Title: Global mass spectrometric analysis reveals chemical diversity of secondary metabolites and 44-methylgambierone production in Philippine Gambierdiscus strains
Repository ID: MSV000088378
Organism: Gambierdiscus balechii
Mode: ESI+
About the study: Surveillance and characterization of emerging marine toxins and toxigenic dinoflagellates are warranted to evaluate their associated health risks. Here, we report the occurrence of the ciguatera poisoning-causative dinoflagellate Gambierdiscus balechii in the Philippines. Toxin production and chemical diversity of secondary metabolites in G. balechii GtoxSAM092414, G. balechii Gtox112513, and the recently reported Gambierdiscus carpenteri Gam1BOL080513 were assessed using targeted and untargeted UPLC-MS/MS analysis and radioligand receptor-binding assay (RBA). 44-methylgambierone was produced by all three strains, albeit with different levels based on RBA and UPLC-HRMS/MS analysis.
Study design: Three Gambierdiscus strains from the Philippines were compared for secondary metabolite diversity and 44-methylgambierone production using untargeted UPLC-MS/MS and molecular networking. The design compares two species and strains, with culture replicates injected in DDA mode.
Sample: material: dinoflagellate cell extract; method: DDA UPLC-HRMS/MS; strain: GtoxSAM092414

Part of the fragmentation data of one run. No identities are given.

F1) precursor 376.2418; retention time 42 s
108.0428 7
124.0849 7
125.0715 67
126.0527 40
134.0718 5
191.1169 27
208.1434 25
209.1276 100
210.1318 9
218.1286 51
219.1118 18
260.1512 12
275.1765 83
276.1753 10
292.1989 44
293.1860 15
302.1842 69
303.1916 9

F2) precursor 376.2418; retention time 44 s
108.0428 4
124.0849 4
125.0692 53
126.0527 38
134.0718 3
191.1169 22
208.1434 23
209.1276 100
210.1289 7
218.1256 54
219.1118 17
260.1512 8
275.1731 90
276.1787 10
292.2024 55
293.1895 15
302.1842 74
303.1845 8

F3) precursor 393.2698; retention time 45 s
125.0715 10
126.0550 10
191.1169 5
208.1434 5
209.1276 37
210.1289 4
218.1256 15
219.1149 7
274.1931 2
275.1731 20
276.1821 3
292.1989 24
293.1895 19
294.1888 3
302.1842 61
303.1845 8
376.2551 100
377.2599 16

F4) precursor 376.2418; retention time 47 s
108.0449 8
124.0849 8
125.0715 55
126.0527 29
135.0544 9
191.1169 24
208.1375 24
209.1305 100
210.1378 13
218.1286 61
219.1149 21
260.1479 14
275.1765 88
276.1923 11
292.2024 58
293.1930 24
302.1878 63
303.1881 10

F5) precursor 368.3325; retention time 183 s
100.1163 4
105.0628 4
118.0830 100
119.0878 8
123.1113 3
133.0267 4
149.0229 3
161.9893 4
172.1113 5
173.1356 3
174.1223 3
178.8820 5
202.9484 4
222.8896 3
324.3216 4
326.9801 4
353.1725 5
361.7993 3

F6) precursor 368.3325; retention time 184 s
100.1204 4
103.0591 4
118.0896 100
119.0945 12
121.0271 4
129.0754 7
135.0806 3
149.0254 4
158.0346 5
172.9337 3
175.1417 5
183.1155 3
188.1332 3
198.8651 5
199.0873 5
218.8787 3
287.8503 5
296.2489 4

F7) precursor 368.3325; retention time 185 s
100.1081 5
118.0874 100
119.0789 7
134.0505 4
149.0279 4
153.0739 8
178.8929 7
193.0197 5
223.1402 8
224.1040 4
225.9486 5
287.8537 4
298.0512 5
307.0838 4
310.7086 4
324.3290 5
326.2923 5
326.9616 5

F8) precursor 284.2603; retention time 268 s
100.0774 100
101.0788 28
102.0934 71
106.0761 10
107.0815 13
116.1036 70
124.0211 15
130.1189 29
135.1068 19
145.1395 13
147.1158 14
151.1183 16
156.1344 12
158.0655 13
175.0632 15
189.0745 14
200.1193 11
241.1304 22

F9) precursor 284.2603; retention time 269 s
100.0774 80
102.0934 71
105.0733 12
107.0815 10
114.0885 8
116.1058 100
117.0668 8
119.0789 10
130.1212 58
131.0893 10
135.1020 11
142.1234 13
145.1075 7
156.1395 8
158.1555 11
159.0781 8
211.0345 8
214.0771 9

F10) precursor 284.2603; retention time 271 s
100.0733 76
101.0870 13
102.0913 74
105.0670 12
114.0951 18
116.1036 100
127.0632 9
129.0777 7
130.1212 57
142.1186 9
144.1405 20
145.1075 11
147.1058 7
154.0729 7
156.1421 7
175.1444 8
266.1087 15
270.1425 10

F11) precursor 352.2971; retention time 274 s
103.0736 27
108.0832 13
112.1106 16
113.0637 21
121.0991 14
124.0781 12
164.8718 22
240.2733 47
266.2823 100
267.2882 23
268.2927 18
276.2739 16
290.2819 18
292.3038 38
294.2941 28
295.2812 16
310.3012 18
311.3185 15

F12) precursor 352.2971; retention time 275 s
103.0757 31
107.0900 12
108.0811 13
111.0451 14
112.0803 24
113.0615 29
122.0964 10
123.1249 16
240.2701 49
241.2766 17
266.2856 100
267.2982 24
268.3028 12
290.2854 10
292.3073 37
293.2981 12
294.2766 29
310.3084 27

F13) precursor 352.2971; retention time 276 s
103.0736 26
105.0712 17
107.0836 13
108.0790 14
109.1045 22
111.0451 13
112.0760 15
113.0572 17
119.0834 16
152.1412 14
238.2478 12
240.2670 54
266.2823 100
267.2882 24
290.2923 12
292.3038 42
294.2836 34
310.3120 48

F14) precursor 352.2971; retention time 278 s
103.0778 100
108.0790 33
109.1045 26
112.0716 31
117.0735 35
118.0718 24
121.1081 22
126.0344 68
159.1194 33
164.8718 51
198.1386 27
240.2796 20
266.2890 60
279.0799 24
290.2923 24
292.2968 33
294.2696 35
310.3229 23

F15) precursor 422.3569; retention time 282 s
107.0836 4
108.0832 3
109.1003 10
110.0576 4
112.0760 9
113.0572 5
119.0834 2
121.1013 3
123.1159 5
124.0781 4
131.0869 2
140.0673 13
147.1158 3
294.3222 4
295.3199 2
334.3468 3
336.3251 100
337.3277 12

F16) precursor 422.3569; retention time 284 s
105.0691 11
107.0836 25
109.1024 20
110.0576 10
111.1206 8
112.0781 20
119.0878 12
121.0991 13
123.1159 14
133.0975 10
135.1187 12
140.0698 18
149.1328 8
161.1389 7
292.3003 9
336.3251 100
337.3277 18
404.3604 7

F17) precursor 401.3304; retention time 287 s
105.0691 100
107.0858 83
109.1003 90
117.0691 28
119.0856 68
121.0968 44
123.1159 34
131.0846 53
133.1022 55
135.1163 44
143.0861 30
145.1001 79
147.1133 44
157.0997 91
159.1168 77
161.0973 26
173.1356 27
175.1119 84

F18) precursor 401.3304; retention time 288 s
105.0691 98
107.0836 100
109.1003 98
117.0713 24
119.0834 70
121.1013 44
123.1136 26
131.0846 58
133.0999 56
135.1163 50
143.0837 30
145.1001 85
147.1158 51
157.1023 93
159.1168 74
161.0947 25
173.1329 25
175.1119 90

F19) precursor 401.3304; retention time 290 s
105.0691 100
107.0836 91
109.1024 93
117.0713 31
119.0878 52
121.1013 45
123.1159 32
129.0684 27
131.0869 52
133.0999 56
135.1163 54
143.0812 34
145.1001 86
147.1182 49
157.0997 99
159.1168 78
161.0973 31
175.1119 89

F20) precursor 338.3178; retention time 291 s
102.0893 19
116.1036 5
130.1189 2
144.1429 2
256.2618 100
257.2650 11

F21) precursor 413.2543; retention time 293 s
119.0811 54
121.0586 35
135.0782 61
147.1207 39
159.1142 38
161.0999 35
167.0781 33
171.0099 34
189.0183 100
197.0831 48
199.1508 62
240.1782 36
255.0938 47
273.1100 49
286.1137 33
300.0220 35
308.2394 35
315.0734 36

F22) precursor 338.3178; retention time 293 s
102.0893 17
105.0649 2
107.0921 4
109.1024 3
116.1058 11
124.1191 2
130.1212 3
133.1070 2
159.1194 2
256.2650 100
257.2650 13

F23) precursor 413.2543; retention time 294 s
108.0853 16
116.0573 16
117.0757 21
119.0901 17
125.0898 20
146.0926 14
149.1378 22
163.1555 20
171.0072 26
175.1444 24
177.0994 17
189.0155 100
198.1444 17
199.1306 20
273.1134 20
286.1241 14
301.1288 33
356.3326 24

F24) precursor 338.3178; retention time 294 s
100.0774 14
102.0913 30
103.0882 12
105.0712 14
107.0921 19
111.0839 10
117.0691 15
119.0789 20
121.1081 21
133.1046 11
135.1139 20
145.0952 9
152.0655 9
164.0453 10
171.1169 12
185.1367 9
256.2585 100
257.2716 19

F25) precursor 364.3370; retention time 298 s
100.0733 65
107.0900 47
109.1024 28
110.0941 27
111.0818 40
112.0738 31
114.0929 47
117.0691 38
121.0968 34
123.1181 31
125.0920 27
135.1187 43
145.1050 31
157.1075 25
254.2775 51
280.3049 100
306.3170 37
324.3216 25

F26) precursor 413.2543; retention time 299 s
105.0691 86
107.0836 100
109.0981 76
117.0668 43
119.0834 54
121.0991 41
123.1136 41
129.0661 37
133.1022 59
143.0812 43
145.0952 47
147.1207 55
159.1142 77
161.1337 46
171.1142 36
173.1302 57
175.1119 68
211.1534 56

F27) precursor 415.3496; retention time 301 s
105.0670 86
107.0836 88
109.1003 93
117.0668 42
119.0834 80
121.1013 44
123.1181 55
131.0869 59
133.0999 64
135.1115 38
143.0886 35
145.1050 71
147.1182 53
157.1023 79
159.1168 100
161.0947 35
175.1092 99
183.1155 39

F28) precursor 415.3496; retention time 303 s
105.0691 67
107.0836 70
109.1003 91
117.0713 30
119.0834 43
121.1013 37
129.0684 29
131.0846 52
133.0999 58
135.1163 39
143.0837 42
145.0976 57
147.1207 31
157.0997 62
159.1194 65
161.0947 27
175.1119 100
199.1508 37

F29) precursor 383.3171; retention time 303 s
105.0712 91
107.0858 100
109.1003 61
119.0856 72
121.0991 55
129.0684 35
131.0869 51
133.0975 58
135.1115 49
143.0837 47
145.1001 71
147.1133 33
149.0978 38
157.1023 62
159.1194 54
161.0973 94
171.1169 32
175.1119 68

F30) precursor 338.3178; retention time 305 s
100.0774 47
105.0691 19
107.0836 100
108.0875 25
109.1045 57
111.0818 38
121.0991 56
125.0875 20
126.1263 20
128.1148 25
129.0754 19
135.1163 49
142.1649 18
163.1502 19
164.0453 20
169.1021 18
224.2449 18
256.2716 21
